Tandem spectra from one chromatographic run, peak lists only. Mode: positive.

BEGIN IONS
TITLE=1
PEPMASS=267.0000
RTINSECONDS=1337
250.9664 2
251.9746 1
266.9977 100
END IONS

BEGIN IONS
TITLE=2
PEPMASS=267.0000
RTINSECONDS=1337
109.1405 5
123.0544 9
125.0786 5
145.1277 4
149.1419 3
165.0320 4
169.0990 10
183.2126 4
193.1757 4
207.1683 6
208.2577 5
209.1236 15
211.1230 19
211.9754 4
221.0746 12
231.2181 16
233.1899 7
239.2444 6
249.2085 100
END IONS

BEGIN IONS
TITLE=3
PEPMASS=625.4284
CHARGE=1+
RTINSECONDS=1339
184.0231 7
219.1804 100
221.0817 14
323.1064 7
333.2076 7
339.2540 12
341.2232 7
369.0699 19
440.3899 48
484.4616 8
503.6015 8
507.4764 9
525.4362 11
527.4818 8
533.5752 8
549.4326 16
561.4902 14
562.4747 20
567.4355 24
580.4977 16
583.1187 7
590.3369 8
593.5549 8
594.5082 9
602.7556 7
607.3057 78
608.3333 32
613.8613 11
END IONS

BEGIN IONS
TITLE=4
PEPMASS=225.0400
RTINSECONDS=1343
109.0508 3
141.0012 4
183.0176 18
189.1499 10
197.1219 5
207.0789 57
208.1056 4
208.9847 100
211.0273 6
END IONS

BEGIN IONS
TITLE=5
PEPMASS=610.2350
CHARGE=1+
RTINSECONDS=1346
149.0442 17
167.0544 3
184.0724 4
221.0835 23
239.0938 13
266.9963 3
281.0499 13
285.0087 30
299.0608 19
344.9749 4
355.0684 100
400.9833 10
415.0351 10
418.9939 6
END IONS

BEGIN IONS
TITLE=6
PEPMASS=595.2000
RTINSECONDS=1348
184.1072 9
197.1029 9
278.9521 10
290.9648 12
325.1499 11
340.9454 10
372.8889 33
447.2307 10
453.2960 9
488.1762 23
495.3448 10
506.5889 9
520.4218 9
521.3472 10
531.5465 13
532.3981 21
534.8849 17
535.7339 12
536.3876 19
537.4222 12
539.2305 14
549.6156 17
550.5623 18
559.3878 15
576.5710 42
577.4672 100
578.3383 19
579.1285 17
END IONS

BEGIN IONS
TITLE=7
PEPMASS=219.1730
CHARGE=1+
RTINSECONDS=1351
71.0949 7
95.1255 18
107.0119 7
109.0921 19
111.0850 3
121.1407 29
123.1145 13
135.0779 13
137.1618 8
144.1613 4
145.0660 62
147.1104 7
149.1371 25
151.0649 6
158.9598 46
160.0490 3
161.1268 27
163.1690 79
173.0967 10
175.1682 22
177.1407 19
178.1299 42
191.1698 17
201.2015 100
202.1208 11
203.2600 18
END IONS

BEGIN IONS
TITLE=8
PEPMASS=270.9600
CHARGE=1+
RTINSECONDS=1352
102.0909 3
158.1531 100
159.1563 9
252.2309 23
253.2346 5
254.1123 4
END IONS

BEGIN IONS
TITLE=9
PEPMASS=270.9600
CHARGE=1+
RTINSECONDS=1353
159.1122 100
197.0859 9
211.0138 20
225.2045 4
229.1786 10
235.1874 7
236.2854 5
240.2177 7
252.3097 19
253.2838 38
END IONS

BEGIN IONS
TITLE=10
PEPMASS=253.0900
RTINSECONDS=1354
97.1318 4
151.1215 6
155.1017 3
168.9955 8
175.0000 4
177.0100 7
192.9717 11
194.9639 45
197.1034 7
207.2632 11
208.9495 4
211.0533 68
217.1813 20
225.2573 5
235.1391 100
236.0809 7
END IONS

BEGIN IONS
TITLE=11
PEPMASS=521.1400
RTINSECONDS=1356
281.0229 25
282.0251 11
283.0096 32
475.2941 3
502.4270 6
503.3515 8
504.2881 8
505.1117 100
END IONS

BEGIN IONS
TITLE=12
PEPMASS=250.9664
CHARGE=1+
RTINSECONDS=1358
100.1195 5
109.0277 3
117.0268 5
123.0925 16
135.0901 4
155.1169 6
165.9552 4
166.9968 5
175.0892 35
178.1192 4
180.1412 5
183.1084 7
187.1981 8
191.1281 21
192.2268 4
193.1266 12
194.2044 5
204.2128 4
205.1621 14
209.2111 16
209.9748 14
215.2017 23
216.0956 10
219.2186 9
222.0530 4
223.0902 15
232.1793 6
233.1521 100
END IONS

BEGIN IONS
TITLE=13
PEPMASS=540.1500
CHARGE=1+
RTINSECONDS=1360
184.0212 12
185.1630 7
280.9973 5
283.0995 12
284.9642 7
297.2878 7
357.4069 4
405.3393 5
407.4957 6
435.1075 12
437.3749 7
445.3295 4
458.1029 6
459.2358 9
462.1046 4
477.3136 37
480.3857 9
482.3430 15
493.4332 7
494.4971 22
495.3870 30
496.4066 5
504.2278 10
507.1799 23
521.4073 44
522.4587 77
523.2390 100
523.9498 5
END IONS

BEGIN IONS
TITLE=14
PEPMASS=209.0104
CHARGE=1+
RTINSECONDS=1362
99.1194 5
137.1150 4
138.1781 5
139.1375 5
149.1148 25
150.9600 11
153.0818 5
163.1106 9
164.2017 8
165.1803 9
166.1552 6
167.0994 12
181.1378 4
191.0726 100
192.0102 4
192.9227 70
194.9512 6
END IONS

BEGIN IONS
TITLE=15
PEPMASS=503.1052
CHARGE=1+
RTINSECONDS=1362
147.0646 6
149.0441 100
167.0546 23
221.0830 19
239.0937 8
281.0495 56
299.0602 73
326.9639 10
327.2255 6
341.0164 12
344.9745 41
359.0270 19
415.0345 37
END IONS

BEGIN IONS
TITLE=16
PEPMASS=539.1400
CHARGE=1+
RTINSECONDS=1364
99.0951 4
104.1066 30
149.0435 15
184.0724 100
185.0765 13
204.0182 5
219.2482 5
222.0370 5
234.0338 5
270.1926 5
282.0515 9
283.0463 11
284.0478 9
293.9124 7
299.0604 10
300.0585 13
301.0566 18
302.0561 11
346.9723 7
408.8962 6
418.0347 15
420.8571 6
492.4124 5
505.9308 5
534.5818 6
END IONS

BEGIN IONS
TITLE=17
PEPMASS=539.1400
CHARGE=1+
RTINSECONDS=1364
184.0119 37
282.0643 10
283.0278 9
284.0416 11
407.1577 4
417.3797 3
449.3684 3
465.4314 4
476.4680 3
478.4429 3
479.4126 9
480.3642 4
481.3498 9
493.5225 41
494.4532 12
504.8162 8
506.0860 43
507.1677 4
520.4011 66
521.3929 83
522.2305 100
END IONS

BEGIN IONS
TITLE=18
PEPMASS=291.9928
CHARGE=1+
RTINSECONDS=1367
99.9290 6
113.0995 9
123.0805 7
131.0920 9
138.0304 14
151.1464 10
168.0377 6
178.1760 4
204.9109 6
207.1228 7
229.2431 11
231.1837 7
232.2037 18
233.0348 6
234.2378 7
243.7754 6
246.1516 12
247.2244 15
248.0395 4
249.2559 8
250.0926 9
251.0044 4
255.2045 5
264.2610 9
272.2468 4
273.1854 40
274.2889 100
275.2460 44
END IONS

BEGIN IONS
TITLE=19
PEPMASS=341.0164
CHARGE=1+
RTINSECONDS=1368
83.1192 8
97.1205 7
111.1508 14
136.0840 9
151.1371 8
172.9539 12
186.9621 18
209.1205 10
227.0528 19
242.9706 10
248.1425 42
253.2228 9
265.2939 19
267.2899 34
281.2620 100
282.2148 9
283.2278 10
284.3024 15
285.2325 32
295.3227 14
296.3282 9
299.2133 50
305.3637 27
322.3101 34
323.2400 89
324.2524 13
325.0676 13
326.0337 10
END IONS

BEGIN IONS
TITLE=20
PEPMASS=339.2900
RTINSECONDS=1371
81.0994 4
83.1167 4
95.1233 6
97.1265 4
109.0526 5
111.0798 5
121.1430 4
135.0464 6
149.1681 5
151.1155 6
163.0754 3
171.0775 7
184.9355 8
199.0594 7
213.1124 5
227.1264 6
239.1096 3
247.1674 28
253.1142 3
265.2286 100
279.2325 7
283.1989 18
293.2522 3
297.2388 5
303.1894 10
321.2438 50
END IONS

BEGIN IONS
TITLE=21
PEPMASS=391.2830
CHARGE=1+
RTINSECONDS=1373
71.1015 9
113.0569 32
148.9548 87
167.0054 23
260.9972 22
279.0611 100
373.2790 12
END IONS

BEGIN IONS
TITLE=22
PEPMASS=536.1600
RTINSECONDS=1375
149.0441 45
167.0546 10
221.0830 11
223.0623 9
239.0940 5
281.0498 75
299.0604 100
341.0167 10
344.9746 16
359.0270 16
415.0347 57
476.8692 7
503.1054 7
END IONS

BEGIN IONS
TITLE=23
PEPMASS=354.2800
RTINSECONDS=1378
103.0737 100
175.0367 75
266.9540 18
309.1203 6
336.2143 13
337.2264 39
END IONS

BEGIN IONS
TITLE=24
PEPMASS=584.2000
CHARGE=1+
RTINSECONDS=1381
223.0236 3
357.0547 7
371.0955 38
372.0903 30
373.0814 100
521.2036 25
539.3696 4
END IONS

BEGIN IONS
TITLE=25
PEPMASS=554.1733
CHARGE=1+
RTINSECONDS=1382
227.2769 5
283.1753 7
309.1650 5
310.1537 3
327.3114 3
371.0571 7
391.4011 3
411.3008 3
424.4053 3
431.2924 3
433.4445 4
445.3878 4
449.3099 5
473.4079 14
491.3550 61
494.4476 7
495.4581 3
496.2087 8
508.7105 11
509.4173 53
510.4376 8
518.5536 5
519.4985 3
535.5384 7
536.4250 35
537.5115 100
END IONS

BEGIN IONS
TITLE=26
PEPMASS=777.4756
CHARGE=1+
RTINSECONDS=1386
321.1561 8
377.2322 12
463.3652 4
508.3486 5
528.2861 3
584.2191 7
592.5856 5
640.3999 17
696.4270 100
714.4484 4
759.4263 9
END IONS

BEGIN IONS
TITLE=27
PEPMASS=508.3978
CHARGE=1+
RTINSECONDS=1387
289.0767 5
307.1924 49
445.3079 100
462.4072 3
463.3475 27
490.3774 12
END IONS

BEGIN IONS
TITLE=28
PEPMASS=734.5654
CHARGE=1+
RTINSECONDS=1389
184.0052 100
549.5848 7
576.3217 5
577.2952 12
617.5513 3
716.4907 11
END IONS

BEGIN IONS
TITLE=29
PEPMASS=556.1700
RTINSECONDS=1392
167.0770 5
195.0139 5
295.2274 5
297.1058 6
311.3339 9
371.2571 7
381.2542 8
423.1104 6
439.3171 8
451.4371 6
457.3080 9
469.0901 6
471.0197 8
475.4321 34
479.7680 8
493.2993 100
494.0485 5
495.1971 8
496.2382 8
498.0666 8
510.5451 16
511.4944 49
520.3595 7
521.3141 10
537.4813 17
538.3889 69
539.4567 48
547.8877 5
END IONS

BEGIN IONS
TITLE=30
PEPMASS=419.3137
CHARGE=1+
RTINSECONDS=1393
127.0711 57
149.0595 17
195.1051 3
265.2867 16
275.1372 100
289.2933 4
293.1937 34
321.3539 4
356.3469 10
359.2599 6
361.2146 4
363.2359 3
374.3588 12
376.8617 3
383.2699 12
401.2538 48
402.2355 5
END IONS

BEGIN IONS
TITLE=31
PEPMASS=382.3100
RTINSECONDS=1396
103.0421 100
175.0342 54
268.1772 7
269.1852 4
319.1801 7
321.3354 5
322.1820 22
323.0838 4
324.1898 8
336.6833 7
337.3038 32
340.0967 5
341.2282 18
346.2526 6
347.3005 7
364.2611 64
365.2065 18
END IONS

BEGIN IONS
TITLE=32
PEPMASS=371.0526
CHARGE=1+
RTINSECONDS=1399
128.9719 4
147.0570 3
194.9691 9
241.0672 4
259.1223 13
294.9723 4
311.0580 5
328.9505 38
353.1589 11
355.0453 100
END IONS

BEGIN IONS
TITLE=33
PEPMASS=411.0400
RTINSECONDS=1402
216.9593 100
217.7717 3
351.2581 4
366.3107 3
369.0719 5
375.1682 4
392.3161 9
393.2567 15
END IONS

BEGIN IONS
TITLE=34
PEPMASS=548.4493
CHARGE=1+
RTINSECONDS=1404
309.2604 100
310.1922 4
458.9037 3
503.3664 89
530.4349 10
531.4753 4
END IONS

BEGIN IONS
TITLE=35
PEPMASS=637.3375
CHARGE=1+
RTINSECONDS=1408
165.0303 16
241.0612 8
297.1238 13
353.1862 100
393.0848 4
525.1542 7
525.2211 24
581.1992 10
581.2823 86
637.3397 82
END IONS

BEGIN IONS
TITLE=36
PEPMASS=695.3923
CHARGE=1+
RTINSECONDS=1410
92.9817 3
100.0113 4
100.1110 5
126.8670 4
141.8468 4
184.0723 31
218.0946 4
240.9175 4
353.1870 18
402.3130 3
409.9364 3
417.6880 4
428.2524 4
561.1144 4
581.2761 39
592.0010 4
637.3389 100
681.5722 4
END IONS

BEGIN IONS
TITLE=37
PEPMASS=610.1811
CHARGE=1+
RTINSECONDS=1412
149.0442 17
167.0548 4
184.0723 9
221.0832 29
239.0937 12
266.9973 3
281.0498 15
285.0083 34
299.0605 19
344.9742 5
355.0682 100
400.9828 10
415.0348 9
418.9928 7
END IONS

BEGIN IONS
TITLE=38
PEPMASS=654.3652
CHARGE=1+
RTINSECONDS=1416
183.9966 3
469.5043 11
573.5593 9
580.7893 3
591.5908 21
594.4423 8
609.6107 8
610.4156 3
636.4433 11
637.3203 100
638.1943 4
645.9240 4
END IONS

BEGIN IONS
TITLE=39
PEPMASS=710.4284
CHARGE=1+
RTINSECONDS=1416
184.0712 6
353.1854 17
452.7629 3
525.2104 5
581.2759 51
637.3378 100
672.3199 3
710.4331 9
END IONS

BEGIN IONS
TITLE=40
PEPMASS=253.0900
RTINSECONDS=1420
111.0662 4
113.1176 4
125.1503 3
141.0897 4
151.1408 4
165.1403 3
169.0863 6
175.0770 4
179.0533 5
191.1699 4
193.0250 14
195.0226 29
207.2428 14
210.9912 47
217.1721 17
225.2220 5
235.1686 100
236.1171 5
END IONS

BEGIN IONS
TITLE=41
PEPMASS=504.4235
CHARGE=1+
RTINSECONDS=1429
97.0648 4
100.1117 16
123.0800 3
133.0857 4
149.0446 4
153.1271 5
174.1271 5
195.1217 3
309.2776 100
341.3056 5
347.1374 5
403.2018 71
459.2633 31
461.2621 25
END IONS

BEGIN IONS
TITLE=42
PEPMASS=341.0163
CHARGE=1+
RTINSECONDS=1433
111.1047 6
123.1275 5
137.0291 8
140.9122 4
149.0676 4
187.0743 4
209.0214 9
229.1467 4
253.2136 5
255.2455 5
264.8575 4
267.2245 21
281.2332 58
282.9673 10
284.9919 20
295.3136 21
296.2733 15
297.1835 9
298.2537 14
299.2293 46
300.0547 5
305.3642 13
309.3464 8
313.3661 8
322.2005 29
323.2530 100
324.8720 53
326.0282 34
END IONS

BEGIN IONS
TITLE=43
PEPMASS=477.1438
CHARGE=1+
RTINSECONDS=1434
195.0390 5
213.0208 6
222.1936 6
255.0613 5
285.1387 6
341.3195 10
347.3350 11
354.2212 6
389.3552 8
401.2899 6
403.2707 9
405.3565 6
414.4296 5
416.4044 6
417.3026 15
419.4508 10
421.1451 11
431.3860 8
432.3065 13
432.9458 6
435.4272 5
441.5244 7
449.4520 9
458.4714 8
459.3941 100
460.3316 64
461.0316 10
468.7218 7
END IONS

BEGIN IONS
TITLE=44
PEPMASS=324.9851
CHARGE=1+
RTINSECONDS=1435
151.0593 4
153.0440 5
163.1374 4
165.1296 5
179.1781 4
185.2026 4
193.1039 8
195.1193 4
205.1243 4
209.1463 5
211.0981 4
235.1391 5
247.2189 4
251.1497 7
261.1042 8
265.2719 8
267.2897 7
269.2260 5
279.2493 14
280.2470 7
281.2200 6
283.1986 8
289.2669 30
293.1957 8
297.0930 4
306.3513 14
307.1740 100
308.2436 8
END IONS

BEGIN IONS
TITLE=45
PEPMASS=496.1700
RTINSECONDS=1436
104.1261 5
183.9814 15
355.3273 10
415.3935 5
433.3745 11
436.1641 3
451.3673 22
461.4458 4
477.3882 5
478.3264 100
479.4052 18
END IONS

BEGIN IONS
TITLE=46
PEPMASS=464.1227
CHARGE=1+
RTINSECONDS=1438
111.1490 5
123.0838 5
127.0811 4
141.1604 4
182.1679 10
289.2766 4
307.2874 4
333.3481 4
334.2901 5
376.4644 4
383.3269 6
387.7037 3
389.3759 4
390.4694 6
401.2535 9
404.3278 5
405.6876 9
407.3760 9
408.2707 13
419.3416 74
421.3989 4
422.3041 4
428.4037 5
429.4348 5
432.2959 5
445.4444 37
446.3747 77
447.2602 100
END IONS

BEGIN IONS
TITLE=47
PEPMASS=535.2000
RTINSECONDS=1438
92.1162 5
100.1120 9
140.9628 6
163.8746 5
302.9072 11
320.9183 14
357.3170 5
417.8553 54
433.8553 8
434.8589 9
435.4641 6
451.8579 16
475.8680 23
476.8679 100
494.8793 8
END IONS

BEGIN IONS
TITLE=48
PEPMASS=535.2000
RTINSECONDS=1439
313.2722 9
380.8548 9
405.4523 6
414.3471 7
417.1893 11
418.2694 8
434.1524 6
437.3417 14
445.8339 9
447.3307 22
450.0584 7
453.4098 8
458.1344 10
461.4964 16
463.1822 10
471.4794 10
472.3226 13
474.7502 9
475.4855 18
477.5565 25
489.4235 16
490.3398 22
497.0215 6
499.4099 7
516.8387 74
517.5736 100
518.5180 19
527.0931 20
END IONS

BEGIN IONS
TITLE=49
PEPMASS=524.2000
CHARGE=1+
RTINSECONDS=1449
104.1065 52
106.0495 4
184.0722 100
339.2865 5
341.3033 3
506.3578 9
END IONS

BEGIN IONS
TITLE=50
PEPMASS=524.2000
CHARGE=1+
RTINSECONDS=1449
184.0525 13
339.2807 7
446.2650 7
447.1403 100
479.4751 5
505.5800 5
506.3922 70
507.3536 4
END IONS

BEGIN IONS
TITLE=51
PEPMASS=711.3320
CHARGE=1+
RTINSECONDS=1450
184.0774 12
263.2180 10
327.0682 8
393.2170 9
410.3138 7
450.4133 7
509.4859 13
511.8326 9
523.4435 8
525.6389 10
527.4501 8
552.4476 8
571.5649 22
594.4758 7
595.5532 8
603.5903 10
614.5559 35
624.4915 7
625.6622 11
631.5186 20
633.7803 8
649.2657 20
652.3246 27
653.4130 26
654.5046 12
668.6534 18
694.4364 100
695.5555 13
END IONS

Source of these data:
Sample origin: Mus musculus
Mass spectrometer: LTQ Orbitrap Velos
Study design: Mouse lungs were collected after infection with wild-type H7N9 influenza virus, mutant H7N9 viruses or mock inoculum. Lipidomics was measured at 1, 2, 4 and 7 days post infection to follow the host lipid response over time.
Method: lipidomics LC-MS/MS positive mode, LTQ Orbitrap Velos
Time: 1 days
Material: lung
Dataset: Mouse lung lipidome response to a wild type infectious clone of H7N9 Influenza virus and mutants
